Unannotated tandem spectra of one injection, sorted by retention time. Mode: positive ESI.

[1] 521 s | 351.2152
[351.218 100]
[349.249 23]
[349.194 10]
[333.208 35]
[329.152 16]
[320.220 5]
[293.105 10]
[291.161 20]
[277.001 15]
[235.090 32]
[223.137 28]
[223.093 17]
[204.993 18]
[198.879 21]
[171.103 24]
[155.109 31]

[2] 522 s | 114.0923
[114.091 100]
[114.054 14]
[114.032 9]
[113.074 11]

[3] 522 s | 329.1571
[329.161 100]
[327.273 20]
[327.137 6]
[312.215 9]
[310.284 17]
[308.217 19]
[292.981 18]
[269.138 14]
[251.127 12]
[139.077 13]
[137.096 3]
[129.053 16]
[123.043 18]

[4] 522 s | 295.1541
[293.203 84]
[293.157 52]
[293.128 100]
[277.222 64]
[250.077 99]
[243.142 98]
[237.034 41]
[234.116 56]
[229.190 16]
[221.121 75]
[218.081 44]
[209.077 64]
[207.102 40]
[195.092 65]
[142.123 68]
[135.087 89]

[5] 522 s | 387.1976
[387.202 100]
[385.292 15]
[385.263 14]
[385.146 7]
[371.100 2]
[343.202 6]
[342.773 7]
[326.137 10]
[325.009 7]
[299.059 9]
[297.093 7]
[281.047 11]
[255.120 22]
[227.158 14]
[218.920 9]
[197.078 10]
[182.890 8]
[173.081 13]
[169.121 13]
[158.090 8]
[97.065 11]

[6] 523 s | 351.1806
[351.177 100]
[349.433 9]
[349.301 4]
[349.197 55]
[349.168 44]
[335.283 28]
[311.133 13]
[305.202 13]
[291.159 18]
[227.209 31]
[179.067 21]
[140.900 16]
[123.051 21]

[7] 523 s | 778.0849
[778.090 56]
[776.488 12]
[762.465 11]
[736.052 43]
[704.433 11]
[695.976 11]
[694.992 18]
[693.986 100]
[516.417 13]
[501.164 11]
[483.916 17]
[429.945 21]
[415.250 14]
[409.217 12]
[389.248 10]
[377.221 11]
[363.173 13]
[349.254 14]
[341.193 13]
[341.159 11]
[329.203 18]
[317.939 23]
[291.152 11]
[275.206 12]
[256.990 15]
[242.288 13]
[233.983 15]
[233.180 12]
[230.147 14]
[221.079 12]
[215.155 32]
[213.073 15]
[176.136 13]
[175.128 10]
[173.153 16]
[117.095 22]

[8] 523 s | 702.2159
[676.938 12]
[667.171 12]
[520.150 10]
[519.140 10]
[463.122 11]
[447.111 18]
[446.118 17]
[445.118 57]
[430.088 29]
[429.087 53]
[373.083 27]
[372.101 23]
[371.107 100]
[362.024 14]
[360.035 17]
[359.030 43]
[356.076 20]
[355.069 83]
[341.044 11]
[341.015 16]
[338.113 10]
[315.101 10]
[301.060 23]
[299.062 49]
[297.085 19]
[285.010 40]
[281.051 53]
[267.000 29]
[239.090 10]
[226.050 10]
[225.045 24]
[224.065 11]
[223.065 62]
[209.088 13]
[203.134 12]
[117.087 11]

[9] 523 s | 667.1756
[489.052 9]
[475.287 16]
[475.003 13]
[445.116 10]
[430.091 42]
[429.090 100]
[425.334 8]
[423.247 9]
[421.234 17]
[401.984 13]
[382.187 8]
[373.074 12]
[372.098 9]
[359.029 44]
[356.062 12]
[355.072 58]
[353.159 8]
[342.000 9]
[341.027 18]
[336.123 10]
[296.101 8]
[295.155 11]
[293.147 12]
[285.012 19]
[268.975 11]
[268.001 9]
[267.001 12]
[265.106 10]
[261.147 10]
[249.085 8]
[239.093 17]
[207.035 14]
[193.090 10]
[168.058 8]
[101.071 13]
[100.084 9]

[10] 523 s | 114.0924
[114.091 100]
[114.032 26]
[113.070 14]

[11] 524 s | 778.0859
[778.096 36]
[738.059 17]
[736.042 49]
[694.094 17]
[693.992 100]
[678.416 17]
[657.506 24]
[615.250 16]
[561.976 27]
[553.264 24]
[517.218 22]
[487.340 17]
[487.210 18]
[450.978 17]
[379.223 19]
[375.079 16]
[349.235 19]
[323.220 17]
[314.203 16]
[301.159 18]
[300.054 21]
[297.941 20]
[292.240 17]
[291.221 54]
[290.943 17]
[278.211 17]
[275.048 17]
[265.174 23]
[246.921 23]
[244.929 17]
[243.938 30]
[205.193 18]
[175.133 33]
[123.040 24]
[118.095 36]
[117.090 26]

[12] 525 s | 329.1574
[329.162 100]
[327.149 15]
[327.102 11]
[311.234 13]
[311.164 24]
[295.194 15]
[283.269 21]
[283.154 17]
[281.298 19]
[265.894 5]
[239.170 28]
[233.185 19]
[217.196 17]
[210.078 12]
[183.062 31]
[169.083 38]
[137.056 20]
[109.104 29]

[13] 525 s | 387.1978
[387.198 100]
[385.260 18]
[385.181 22]
[371.174 8]
[352.802 10]
[351.214 11]
[341.202 11]
[339.357 7]
[326.013 7]
[283.160 11]
[276.120 9]
[231.175 11]
[212.012 8]
[197.083 8]
[193.083 10]
[177.093 9]
[171.022 11]
[139.040 11]
[109.104 8]
[80.949 10]

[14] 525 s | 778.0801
[778.083 49]
[737.041 9]
[736.055 17]
[694.980 9]
[693.990 100]
[662.466 10]
[622.427 8]
[561.982 17]
[541.964 18]
[487.306 8]
[449.946 9]
[431.070 9]
[429.955 16]
[369.171 10]
[365.185 11]
[355.165 9]
[352.185 8]
[313.197 8]
[303.114 9]
[302.209 12]
[291.216 13]
[285.012 9]
[256.968 8]
[234.180 12]
[233.175 29]
[232.202 9]
[215.145 14]
[181.081 8]
[179.108 11]
[176.135 15]
[175.137 24]
[149.073 10]
[145.093 9]
[143.073 8]
[117.092 26]
[87.049 9]

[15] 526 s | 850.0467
[850.055 57]
[847.569 7]
[809.976 5]
[809.004 25]
[808.004 100]
[805.546 5]
[790.027 5]
[676.999 5]
[675.992 8]
[655.988 4]
[568.284 5]
[563.974 12]
[519.065 4]
[460.987 6]
[429.963 5]
[368.976 5]
[355.082 5]
[353.207 7]
[341.151 4]
[329.163 5]
[328.968 5]
[328.242 5]
[320.916 4]
[317.936 4]
[300.929 5]
[279.962 5]
[271.117 4]
[267.170 5]
[251.194 5]
[234.968 4]
[233.179 8]
[182.976 5]
[176.144 6]
[119.109 4]

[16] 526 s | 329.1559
[329.160 100]
[327.148 8]
[264.734 5]
[263.889 9]
[255.116 12]
[197.081 9]
[195.880 13]
[191.013 13]
[185.089 9]
[183.063 10]
[181.084 13]
[157.071 12]
[134.103 14]
[120.053 4]
[113.059 9]
[109.070 15]

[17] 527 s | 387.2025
[385.297 23]
[385.253 52]
[385.190 100]
[341.190 47]
[339.077 30]
[332.236 37]
[300.800 12]
[299.061 27]
[289.039 34]
[256.115 20]
[255.124 13]
[226.162 21]
[198.109 26]
[191.909 31]
[189.048 32]
[181.085 34]
[141.058 32]
[111.084 34]

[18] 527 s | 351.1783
[349.204 100]
[303.158 52]
[298.112 19]
[290.197 43]
[279.245 58]
[273.191 74]
[268.124 45]
[261.144 30]
[235.097 53]
[207.067 39]
[193.083 92]
[179.104 47]
[176.083 71]

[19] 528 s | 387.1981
[387.195 100]
[385.305 13]
[385.258 22]
[385.189 18]
[385.158 9]
[341.210 11]
[341.178 12]
[323.168 12]
[276.089 18]
[271.115 10]
[256.162 9]
[256.128 5]
[223.095 8]
[181.120 19]

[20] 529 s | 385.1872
[383.369 16]
[383.273 100]
[383.212 15]
[383.173 34]
[340.350 22]
[338.341 67]
[327.086 6]
[283.125 24]
[275.125 25]
[255.119 37]
[237.101 6]
[229.113 15]
[216.922 23]
[214.125 23]
[213.103 18]
[197.117 27]
[197.078 14]
[196.075 34]
[195.095 19]
[151.146 23]
[124.046 24]
[123.043 42]

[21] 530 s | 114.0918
[114.090 100]
[97.067 23]

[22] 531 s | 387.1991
[387.199 100]
[385.294 29]
[385.255 20]
[385.216 14]
[385.184 13]
[369.224 12]
[342.213 21]
[341.189 11]
[339.344 11]
[330.131 14]
[311.145 19]
[309.167 11]
[307.130 7]
[255.129 17]
[251.122 14]
[238.117 14]
[181.082 26]
[171.121 13]
[167.058 12]
[137.055 13]
[118.089 15]

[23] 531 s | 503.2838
[503.289 100]
[501.373 31]
[501.329 29]
[500.519 8]
[483.818 18]
[470.254 17]
[446.239 19]
[423.307 19]
[357.189 31]
[336.987 20]
[335.184 22]
[329.148 31]
[290.049 6]
[187.032 24]
[167.135 25]
[98.107 35]

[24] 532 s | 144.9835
[144.985 62]
[131.958 12]
[123.972 9]
[121.968 100]
[86.059 11]
[85.041 5]

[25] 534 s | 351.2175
[351.213 100]
[349.308 24]
[349.235 47]
[349.200 49]
[335.289 19]
[323.117 19]
[309.100 27]
[291.186 8]
[291.158 7]
[265.132 15]
[237.113 22]
[225.110 13]
[222.126 21]
[206.965 18]
[123.162 6]
[123.103 6]
[123.081 19]

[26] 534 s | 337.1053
[337.105 100]
[335.221 6]
[335.172 4]
[335.137 4]
[335.115 2]
[322.391 1]
[321.313 3]
[319.265 1]
[303.174 1]
[283.279 3]
[278.091 2]
[277.050 3]
[272.242 2]
[269.006 2]
[252.245 2]
[210.085 3]
[209.049 3]
[193.114 2]
[191.065 2]
[183.102 2]
[182.098 2]
[170.154 2]
[107.044 2]
[91.056 2]

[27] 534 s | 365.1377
[365.140 100]
[363.256 7]
[363.191 5]
[326.926 2]
[305.140 3]
[293.143 4]
[221.146 4]
[221.107 5]
[218.977 6]
[201.119 7]
[193.058 6]
[181.085 5]
[161.089 6]
[149.018 5]
[124.086 7]

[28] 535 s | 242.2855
[242.286 100]
[226.178 3]
[225.146 13]
[213.145 9]
[198.180 10]
[181.160 9]
[97.099 18]

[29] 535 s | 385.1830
[385.188 41]
[383.314 36]
[383.276 76]
[383.188 36]
[383.158 31]
[383.004 49]
[341.189 18]
[338.350 32]
[333.214 30]
[327.928 8]
[327.010 27]
[325.192 43]
[313.013 21]
[311.141 25]
[309.205 24]
[307.188 40]
[291.199 14]
[281.144 41]
[268.262 42]
[255.114 36]
[239.839 24]
[237.107 36]
[229.062 51]
[195.176 51]
[179.071 100]
[111.117 29]

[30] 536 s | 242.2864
[242.283 100]
[226.173 8]
[160.118 10]
[139.113 8]
[119.089 30]
[115.076 22]
[100.081 4]
[95.084 16]

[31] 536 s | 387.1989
[387.203 100]
[385.284 33]
[385.249 31]
[385.184 46]
[355.182 22]
[341.396 7]
[341.210 22]
[340.046 5]
[328.038 27]
[311.144 16]
[292.117 10]
[255.133 19]
[183.064 37]
[137.097 20]
[75.062 24]

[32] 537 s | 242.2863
[226.184 61]
[223.096 43]
[183.103 76]
[179.146 89]
[141.994 76]
[105.073 75]
[99.045 79]
[96.043 100]

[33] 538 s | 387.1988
[387.195 100]
[385.293 24]
[385.267 28]
[385.182 48]
[368.388 15]
[341.178 19]
[339.359 25]
[339.242 21]
[336.290 9]
[333.203 16]
[327.143 6]
[301.148 11]
[298.139 15]
[291.106 12]
[269.143 18]
[256.156 7]
[255.120 36]
[253.134 17]
[244.041 21]
[223.061 13]
[197.076 25]
[195.098 21]
[180.922 22]
[174.996 19]
[123.043 42]
[111.080 14]

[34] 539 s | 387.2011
[387.206 100]
[385.320 17]
[385.272 18]
[385.181 20]
[351.155 17]
[350.317 12]
[329.160 11]
[327.072 6]
[315.063 16]
[314.195 15]
[299.060 26]
[255.113 17]
[221.106 21]
[221.053 12]
[195.104 16]
[185.077 6]
[179.092 18]
[167.053 11]
[142.126 28]
[137.057 18]
[118.084 26]

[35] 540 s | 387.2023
[387.199 100]
[385.297 9]
[385.248 17]
[385.218 26]
[385.180 20]
[384.307 9]
[369.087 4]
[351.173 19]
[341.191 19]
[339.347 7]
[329.184 12]
[328.997 4]
[328.083 13]
[307.158 9]
[300.826 8]
[263.164 10]
[255.121 32]
[252.996 7]
[233.760 12]
[225.077 10]
[197.082 7]
[189.123 10]
[95.087 9]

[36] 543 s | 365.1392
[365.135 100]
[363.290 4]
[363.222 3]
[363.188 3]
[363.142 3]
[347.292 3]
[339.941 3]
[311.316 2]
[305.260 4]
[300.880 4]
[296.145 3]
[293.133 2]
[290.263 3]
[284.294 3]
[275.131 4]
[271.163 3]
[252.132 4]
[251.088 3]
[243.097 2]
[237.109 3]
[235.138 3]
[233.172 3]
[231.050 4]
[227.091 4]
[196.952 4]
[196.137 5]
[179.064 3]
[141.096 5]
[113.134 5]
[95.086 5]

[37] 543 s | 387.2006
[387.202 100]
[385.301 52]
[385.261 54]
[385.189 12]
[360.305 5]
[345.310 20]
[341.195 22]
[339.342 19]
[326.287 33]
[289.149 21]
[258.897 30]
[237.112 29]
[225.038 24]
[213.108 27]
[212.019 36]
[205.078 31]

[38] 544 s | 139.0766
[139.076 100]
[121.063 21]
[80.947 5]

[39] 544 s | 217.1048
[217.106 100]
[200.107 4]

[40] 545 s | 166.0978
[166.097 100]
[149.020 25]

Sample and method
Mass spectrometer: maXis
Preparation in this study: Skin swabs from face locations; LC-MS/MS on a maXis QTOF instrument.
Run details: run type: pooled QC
Study: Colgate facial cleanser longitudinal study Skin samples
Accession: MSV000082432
